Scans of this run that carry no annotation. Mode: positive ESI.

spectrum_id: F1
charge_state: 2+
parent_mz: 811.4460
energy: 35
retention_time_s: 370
ProductMz, Abund
308.2963, 2
666.1075, 12
666.9424, 3
671.7213, 2
680.1051, 48
680.9999, 10
722.6081, 14
723.4583, 4
727.7213, 4
736.5886, 100
737.4725, 18
787.7703, 9
788.6341, 16
793.1685, 7
794.1172, 5
801.8112, 6
994.4336, 5
995.4815, 3
1065.4546, 7
1066.4722, 4
1164.5372, 16
1165.5464, 10
1166.5582, 3
1221.6008, 7
1222.6251, 4

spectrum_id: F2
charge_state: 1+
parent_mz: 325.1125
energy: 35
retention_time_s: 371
ProductMz, Abund
97.1170, 2
127.0809, 10
144.9458, 10
162.9403, 18
216.9803, 4
222.9282, 4
247.0479, 5
253.0160, 12
258.2749, 8
259.0465, 12
270.9861, 33
288.2568, 34
288.9163, 100
307.0383, 12

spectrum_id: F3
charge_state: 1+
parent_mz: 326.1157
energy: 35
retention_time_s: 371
ProductMz, Abund
128.1372, 4
145.0879, 7
146.0019, 5
162.8833, 10
164.0193, 10
212.0925, 2
218.0247, 3
224.1475, 3
241.0015, 2
247.9863, 4
252.7367, 2
253.9532, 16
259.0905, 12
260.0170, 15
264.2670, 2
269.2065, 9
272.0870, 33
282.1130, 18
289.3459, 40
290.0759, 100
308.0367, 9

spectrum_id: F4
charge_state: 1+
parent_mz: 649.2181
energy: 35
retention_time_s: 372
ProductMz, Abund
395.6462, 100
401.1064, 56
437.1796, 65

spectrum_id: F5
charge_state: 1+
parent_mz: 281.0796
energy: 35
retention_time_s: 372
ProductMz, Abund
152.1335, 6
217.0967, 100

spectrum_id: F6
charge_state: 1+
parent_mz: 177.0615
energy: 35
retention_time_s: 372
ProductMz, Abund
61.0967, 25
134.0165, 100

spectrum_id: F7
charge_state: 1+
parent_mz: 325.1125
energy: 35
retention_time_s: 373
ProductMz, Abund
127.0533, 8
145.0332, 9
163.1070, 12
217.0192, 3
223.1624, 3
247.1720, 4
253.0338, 12
258.0067, 2
258.9172, 15
271.0311, 28
287.9657, 12
288.8096, 100
307.0269, 10

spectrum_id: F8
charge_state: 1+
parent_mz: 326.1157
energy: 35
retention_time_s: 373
ProductMz, Abund
128.1424, 4
144.9955, 4
146.0865, 4
163.0959, 6
164.0817, 8
224.0022, 3
253.8651, 11
259.1645, 2
259.8613, 9
269.1974, 12
271.9932, 31
282.0163, 12
289.7652, 100
307.9904, 6

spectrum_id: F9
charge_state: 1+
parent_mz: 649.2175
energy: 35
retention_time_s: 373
ProductMz, Abund
253.7870, 11
300.2919, 12
377.5123, 25
631.0245, 100

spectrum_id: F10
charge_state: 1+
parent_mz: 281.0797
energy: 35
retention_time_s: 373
ProductMz, Abund
152.0644, 5
217.0535, 100

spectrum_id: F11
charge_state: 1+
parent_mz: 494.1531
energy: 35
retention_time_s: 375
ProductMz, Abund
152.0473, 100
313.7887, 14
331.9037, 5
475.7873, 18

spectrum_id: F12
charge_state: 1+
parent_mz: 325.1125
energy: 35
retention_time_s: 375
ProductMz, Abund
127.0837, 7
145.0477, 9
163.0592, 12
199.0868, 2
216.9636, 4
223.1123, 2
229.0775, 2
247.1248, 3
252.9835, 9
258.2510, 5
259.0022, 12
271.0175, 31
288.1216, 19
288.8517, 100
307.1093, 8

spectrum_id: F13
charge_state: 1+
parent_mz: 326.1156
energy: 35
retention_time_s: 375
ProductMz, Abund
127.1492, 4
128.1396, 4
144.8884, 4
146.1064, 3
162.9432, 6
163.9604, 10
224.0763, 2
248.1713, 3
254.0822, 9
258.8557, 3
259.7635, 12
269.1534, 7
270.2081, 3
272.0144, 30
282.1503, 16
289.1640, 14
289.9982, 100
308.0155, 12

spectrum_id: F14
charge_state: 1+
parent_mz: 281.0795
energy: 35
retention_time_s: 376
ProductMz, Abund
152.1417, 5
217.0972, 100

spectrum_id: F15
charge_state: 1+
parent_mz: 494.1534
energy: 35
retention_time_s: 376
ProductMz, Abund
152.0450, 100
291.2965, 2
313.1911, 4
313.8635, 9
475.2275, 2
475.9371, 18

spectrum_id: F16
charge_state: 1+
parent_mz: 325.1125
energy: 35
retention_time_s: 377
ProductMz, Abund
127.1317, 9
145.0627, 10
162.9695, 16
216.9917, 3
223.2384, 3
247.1488, 4
253.0550, 12
258.8710, 18
268.1553, 2
270.9604, 30
287.0742, 2
288.2598, 22
288.9139, 100
307.0546, 9

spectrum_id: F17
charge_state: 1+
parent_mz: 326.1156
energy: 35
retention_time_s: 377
ProductMz, Abund
127.1029, 6
128.0820, 4
145.0582, 5
146.0740, 5
163.0091, 9
164.0740, 8
218.0215, 2
224.2186, 3
230.1076, 3
248.0678, 3
254.0850, 9
258.8081, 4
259.7729, 14
268.1685, 3
269.2474, 12
270.2476, 5
271.9861, 29
282.0662, 17
289.2522, 25
289.9131, 100
308.1337, 9

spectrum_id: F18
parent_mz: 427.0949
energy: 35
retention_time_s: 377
ProductMz, Abund
298.1143, 100
409.1019, 3

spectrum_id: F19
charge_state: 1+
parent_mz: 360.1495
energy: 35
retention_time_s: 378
ProductMz, Abund
127.0809, 2
145.0037, 2
163.1497, 3
180.0428, 11
198.1314, 6
271.0732, 2
288.3312, 4
289.0564, 7
324.3091, 12
325.0272, 100
342.0060, 8
342.8515, 5

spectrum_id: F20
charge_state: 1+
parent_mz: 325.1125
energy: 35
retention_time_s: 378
ProductMz, Abund
127.0733, 7
145.0692, 9
162.9211, 13
216.9786, 2
223.0020, 3
229.0768, 2
247.0063, 3
253.1205, 8
257.9121, 2
258.8846, 12
268.1423, 3
269.1555, 2
270.9441, 25
288.7692, 100
306.9377, 7

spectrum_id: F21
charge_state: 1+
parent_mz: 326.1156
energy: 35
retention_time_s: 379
ProductMz, Abund
126.9821, 4
128.1138, 3
144.9366, 3
145.8256, 3
163.1664, 5
164.1050, 6
211.8372, 3
213.1900, 4
248.0994, 3
254.1466, 8
268.3314, 31
269.1536, 100
270.2218, 13
272.1469, 18
282.1111, 35
289.0418, 7
289.9303, 84
307.9792, 8

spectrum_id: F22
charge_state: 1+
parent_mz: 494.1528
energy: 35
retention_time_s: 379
ProductMz, Abund
152.0870, 100
314.0758, 5
475.3701, 2
475.9884, 7

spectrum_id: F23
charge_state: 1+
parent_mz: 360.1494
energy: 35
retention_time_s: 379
ProductMz, Abund
145.0670, 2
162.9170, 3
180.1677, 7
198.0515, 4
288.8830, 8
306.9668, 3
324.8755, 100
342.1147, 7
342.9951, 8

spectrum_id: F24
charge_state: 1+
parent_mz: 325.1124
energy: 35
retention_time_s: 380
ProductMz, Abund
127.0649, 6
144.9433, 9
162.9854, 14
199.0885, 2
216.9862, 2
223.1642, 3
228.9413, 2
247.0122, 4
253.1304, 8
257.9849, 2
258.9096, 12
268.1874, 7
269.2738, 4
270.9907, 26
288.0255, 10
288.8792, 100
306.9871, 8

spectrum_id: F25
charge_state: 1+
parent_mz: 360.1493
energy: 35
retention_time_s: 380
ProductMz, Abund
163.0744, 3
180.0834, 6
198.0318, 4
289.0450, 8
306.8981, 4
324.8738, 100
342.2734, 7
342.9709, 16

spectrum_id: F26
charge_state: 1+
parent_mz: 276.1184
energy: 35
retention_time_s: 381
ProductMz, Abund
130.0859, 33
147.1681, 100
259.1626, 2

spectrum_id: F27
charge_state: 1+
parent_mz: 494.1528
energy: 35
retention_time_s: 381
ProductMz, Abund
152.1362, 100
313.2457, 4
313.9349, 5
331.0308, 2
331.7542, 6
475.8824, 9

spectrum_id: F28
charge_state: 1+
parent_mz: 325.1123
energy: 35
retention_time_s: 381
ProductMz, Abund
127.1292, 9
144.9695, 9
162.9280, 18
212.0683, 3
217.0577, 3
223.0150, 5
229.1744, 2
247.1664, 4
252.9355, 9
257.9548, 3
258.8560, 14
268.1443, 100
269.2383, 35
271.0552, 28
282.1022, 4
288.1042, 13
288.8644, 95
307.0209, 9

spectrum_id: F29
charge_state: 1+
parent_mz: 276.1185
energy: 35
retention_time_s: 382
ProductMz, Abund
130.0847, 32
147.1803, 100

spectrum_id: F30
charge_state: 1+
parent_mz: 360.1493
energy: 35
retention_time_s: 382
ProductMz, Abund
145.0436, 3
162.9909, 4
180.1436, 6
198.0566, 4
288.8305, 12
306.7733, 7
324.7857, 100
341.9945, 5
342.8871, 39

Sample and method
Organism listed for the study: Brassica oleracea var. capitata
Instrument: LTQ-FT (Thermo Fisher Scientific)
Run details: organism: Brassica oleracea var. capitata; cultivar: Satsuki Jouou; tissue: leaf
Project: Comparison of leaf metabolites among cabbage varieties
